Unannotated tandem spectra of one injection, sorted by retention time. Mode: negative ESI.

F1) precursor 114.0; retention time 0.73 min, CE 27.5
114.1:100

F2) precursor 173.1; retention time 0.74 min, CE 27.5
131.1:100 155.9:14

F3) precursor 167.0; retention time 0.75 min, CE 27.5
106.9:6 123.9:47 124.9:1 166.9:100

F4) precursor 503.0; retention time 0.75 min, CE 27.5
161.0:11 178.9:15 221.0:23 262.9:14 280.8:32 323.1:6 340.9:21 401.0:3 425.0:100 443.1:6 466.9:5 484.4:9 485.1:61

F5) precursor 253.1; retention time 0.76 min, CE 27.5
86.9:6 88.9:27 91.0:11 101.1:38 113.0:25 119.0:29 125.0:3 130.8:13 143.0:39 149.0:6 151.0:9 160.9:44 179.0:100

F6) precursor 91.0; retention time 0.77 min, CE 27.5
59.1:3 71.0:4 88.9:2 91.1:100

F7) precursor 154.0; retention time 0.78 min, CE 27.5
71.9:1 93.0:2 108.0:1 108.9:3 110.0:3 118.0:2 136.0:28 137.0:26 138.0:1 154.0:100

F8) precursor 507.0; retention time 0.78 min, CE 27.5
253.0:100

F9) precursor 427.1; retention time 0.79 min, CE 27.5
131.1:6 173.0:100

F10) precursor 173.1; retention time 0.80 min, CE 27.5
129.0:2 131.0:100 155.0:5 156.1:2 173.1:21

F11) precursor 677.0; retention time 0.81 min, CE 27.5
221.1:4 280.9:2 323.2:3 341.0:36 383.2:3 425.0:13 485.0:2 503.1:100

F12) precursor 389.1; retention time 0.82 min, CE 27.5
164.9:52 285.1:39 328.0:16 329.1:2 372.1:100

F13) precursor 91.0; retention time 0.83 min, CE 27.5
59.0:5 70.8:7 88.9:4 91.0:100

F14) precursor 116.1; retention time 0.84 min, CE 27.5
116.0:100

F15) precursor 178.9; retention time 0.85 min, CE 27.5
135.8:34 136.9:2 151.2:2 161.0:2 179.0:100

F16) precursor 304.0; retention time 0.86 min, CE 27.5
110.0:9 149.0:4 178.1:3 180.1:3 222.0:6 223.9:100 225.1:7 259.9:3

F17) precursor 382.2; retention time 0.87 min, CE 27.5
115.0:6 134.0:13 206.0:100 207.1:9 232.0:3 250.0:31 251.0:3 266.0:15 267.2:2 364.1:5

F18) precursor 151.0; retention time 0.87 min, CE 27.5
108.0:7 151.0:100

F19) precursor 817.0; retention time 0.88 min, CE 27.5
323.0:8 340.4:3 341.0:12 425.0:3 503.0:37 545.3:12 587.1:12 604.9:22 665.0:100

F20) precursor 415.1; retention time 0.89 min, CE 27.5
125.0:2 131.0:5 143.0:16 149.0:3 161.0:20 179.0:100 185.0:3 219.0:3 221.1:17 235.2:12 250.8:3 253.2:30 261.9:95 262.9:10 280.8:5 323.1:4 340.9:6

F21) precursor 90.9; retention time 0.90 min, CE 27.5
58.9:8 70.9:9 89.0:5 90.9:100

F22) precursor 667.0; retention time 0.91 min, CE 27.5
221.0:5 281.0:6 323.1:10 340.9:59 342.0:22 383.1:19 384.2:7 425.0:13 426.0:6 442.8:14 443.8:4 485.1:22 486.2:5 502.9:100 504.1:58 545.3:5 587.0:9 588.1:13 605.0:9 606.0:14 647.0:5 647.9:6

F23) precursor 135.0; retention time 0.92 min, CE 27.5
59.0:2 85.8:3 89.0:4 91.0:100 107.1:10 117.1:5 135.0:29

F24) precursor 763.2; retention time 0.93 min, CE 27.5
221.0:14 280.8:5 323.1:16 341.0:85 346.2:100 347.1:10 383.1:43 424.6:21 425.2:4 442.9:18 485.0:12 503.0:66 545.2:77 546.2:4 587.0:32 601.0:14 604.8:7 665.2:75 666.4:15 703.0:14 745.3:30 746.5:4

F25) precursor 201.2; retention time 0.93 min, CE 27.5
156.0:100 157.1:3

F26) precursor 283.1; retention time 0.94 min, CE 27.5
150.9:100 152.1:5

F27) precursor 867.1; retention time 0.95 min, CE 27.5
341.0:5 383.2:4 443.1:3 503.0:25 545.3:3 587.0:12 604.8:4 646.9:3 665.0:100 666.0:4

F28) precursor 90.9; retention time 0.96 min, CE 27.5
59.0:6 71.0:10 89.1:4 91.0:100

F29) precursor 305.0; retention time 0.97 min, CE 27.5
110.9:100

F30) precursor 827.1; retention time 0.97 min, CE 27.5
323.1:66 341.0:18 425.0:5 443.1:2 502.4:6 503.1:47 545.2:28 587.0:35 604.9:21 665.0:100 707.3:27 749.2:36 767.0:21 809.2:5

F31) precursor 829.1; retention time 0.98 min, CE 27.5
323.1:39 324.2:12 341.0:21 342.0:4 503.0:61 504.0:19 545.2:16 546.3:8 586.9:23 588.1:13 604.3:5 604.9:24 606.0:9 664.5:6 665.1:100 666.0:47 707.2:11 708.2:6 749.2:21 750.2:11 767.0:13 768.1:11

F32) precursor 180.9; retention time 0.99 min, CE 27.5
121.9:4 137.2:6 138.0:67 138.9:2 180.9:100

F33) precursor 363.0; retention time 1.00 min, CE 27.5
181.0:100

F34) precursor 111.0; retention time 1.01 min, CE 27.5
110.9:100

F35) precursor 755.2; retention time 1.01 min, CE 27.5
273.0:7 408.0:100 409.0:9 426.1:6 488.0:4 620.0:2 657.1:2

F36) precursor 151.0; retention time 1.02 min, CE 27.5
50.2:18 100.0:18 135.9:1 151.0:100

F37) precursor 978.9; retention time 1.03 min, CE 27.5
664.9:17 749.0:5 767.1:4 827.1:100 829.3:6 934.2:2

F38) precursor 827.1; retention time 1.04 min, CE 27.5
323.2:6 341.2:11 383.2:7 442.9:10 485.2:5 503.0:54 545.3:5 586.9:16 604.8:4 665.1:100 707.3:11 749.0:36 767.0:21

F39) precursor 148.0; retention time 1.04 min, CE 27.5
100.0:44 129.0:7 148.0:100

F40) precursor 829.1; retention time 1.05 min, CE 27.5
323.0:29 324.2:6 341.0:7 383.1:3 442.8:7 485.0:4 502.9:51 504.1:13 545.2:8 587.0:18 588.0:10 605.0:8 605.9:3 665.1:100 666.1:30 707.3:7 708.2:4 748.7:6 749.3:20 750.2:10 767.1:16 768.0:7

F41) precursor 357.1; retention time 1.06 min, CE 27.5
277.0:100 278.1:13

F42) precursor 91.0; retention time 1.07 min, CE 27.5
58.9:6 71.0:10 89.0:5 90.9:100

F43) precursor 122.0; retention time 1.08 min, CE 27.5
77.1:1 78.0:9 121.9:100

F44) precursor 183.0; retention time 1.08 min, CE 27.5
164.9:100

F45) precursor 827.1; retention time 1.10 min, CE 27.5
340.9:18 383.2:5 425.0:3 442.8:7 485.2:5 503.0:62 545.3:10 586.5:3 587.2:12 605.0:12 665.1:100 707.4:15 748.5:3 749.2:27 766.5:5 767.1:18

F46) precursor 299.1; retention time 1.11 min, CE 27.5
167.0:100 168.0:4

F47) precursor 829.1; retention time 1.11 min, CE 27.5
340.9:11 341.9:3 383.2:3 384.2:2 442.7:10 444.1:2 485.0:5 503.0:51 504.0:24 545.2:3 586.8:13 587.9:9 604.8:6 605.8:3 665.0:100 666.0:59 707.5:6 708.4:3 749.2:16 750.1:19 767.0:19 768.0:10

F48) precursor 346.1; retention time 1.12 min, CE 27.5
210.9:100

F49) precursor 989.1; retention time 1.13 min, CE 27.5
323.1:22 502.8:11 545.4:3 587.1:12 604.4:3 605.2:4 664.3:3 665.0:41 707.3:16 749.1:18 767.0:10 826.5:5 827.1:100 869.3:10 911.0:12 929.1:5

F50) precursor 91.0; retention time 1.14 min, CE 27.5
58.9:8 71.0:10 89.0:4 90.9:100

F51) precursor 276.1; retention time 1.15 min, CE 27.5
100.9:48 114.0:38 142.8:6 156.1:10 160.9:80 176.1:3 186.0:100 213.1:2 216.0:13 245.1:3 257.0:4 258.0:6

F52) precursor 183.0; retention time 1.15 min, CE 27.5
139.1:8 155.0:2 164.9:100

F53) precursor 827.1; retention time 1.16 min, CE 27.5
281.0:2 323.1:2 340.9:12 383.1:31 384.3:3 442.9:11 485.2:83 503.0:57 545.3:33 587.1:28 604.9:27 629.2:3 647.3:13 648.4:2 665.0:100 707.3:10 749.1:83 767.1:16 805.1:2 809.1:47

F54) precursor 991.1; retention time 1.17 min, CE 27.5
383.2:6 384.3:2 485.2:54 486.2:46 605.1:13 606.1:16 665.0:39 666.0:51 707.4:5 708.3:7 749.1:11 750.1:23 767.2:5 768.1:7 827.0:34 828.1:100 870.4:10 911.4:14 912.2:31 929.0:3 930.0:12

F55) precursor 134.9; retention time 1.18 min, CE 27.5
91.0:2 91.8:4 134.9:100

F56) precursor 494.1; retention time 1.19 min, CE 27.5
160.9:74 190.4:9 221.1:12 228.1:14 276.1:100 277.1:19 313.2:7 326.0:26 331.3:8 357.1:6 358.5:7 371.2:8 383.1:17 403.1:13 413.0:40 422.1:20 434.3:34 449.1:22 455.1:61 463.9:45 475.9:6 485.1:12

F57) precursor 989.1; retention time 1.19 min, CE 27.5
340.8:3 383.1:7 442.8:3 485.2:50 502.9:18 545.2:9 574.8:3 587.2:4 605.0:26 647.3:4 664.5:10 665.2:89 707.3:13 748.6:4 749.2:25 767.1:10 827.1:100 869.3:8 911.1:33 929.1:10 971.2:3

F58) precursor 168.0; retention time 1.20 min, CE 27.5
124.0:100 148.0:79 168.1:2

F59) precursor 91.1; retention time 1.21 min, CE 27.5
59.0:6 70.9:11 89.0:5 91.0:100

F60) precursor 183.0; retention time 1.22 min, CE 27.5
139.0:4 165.0:100

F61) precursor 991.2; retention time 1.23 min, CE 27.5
383.2:4 485.1:30 486.1:29 503.0:9 504.0:9 605.1:12 606.0:16 665.1:45 666.0:71 707.4:4 708.2:7 749.0:10 750.1:27 767.0:5 768.0:10 827.1:30 828.1:100 870.3:11 911.4:10 912.1:39 929.2:4 930.1:16

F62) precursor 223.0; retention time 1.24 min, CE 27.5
205.2:42 206.0:100

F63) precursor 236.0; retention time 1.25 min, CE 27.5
148.1:62 164.0:3 174.1:11 191.0:58 192.0:100 193.1:2

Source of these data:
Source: Rattus norvegicus
MS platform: Thermo Q Exactive Orbitrap
This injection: method: negative mode, reversed phase C18-PFP; material: brain tissue; chromatography: Reversed phase; ACE Excel 2 C18-PFP (100 x 2.1mm, 2um)
Dataset: Cocaine administration and withdrawal
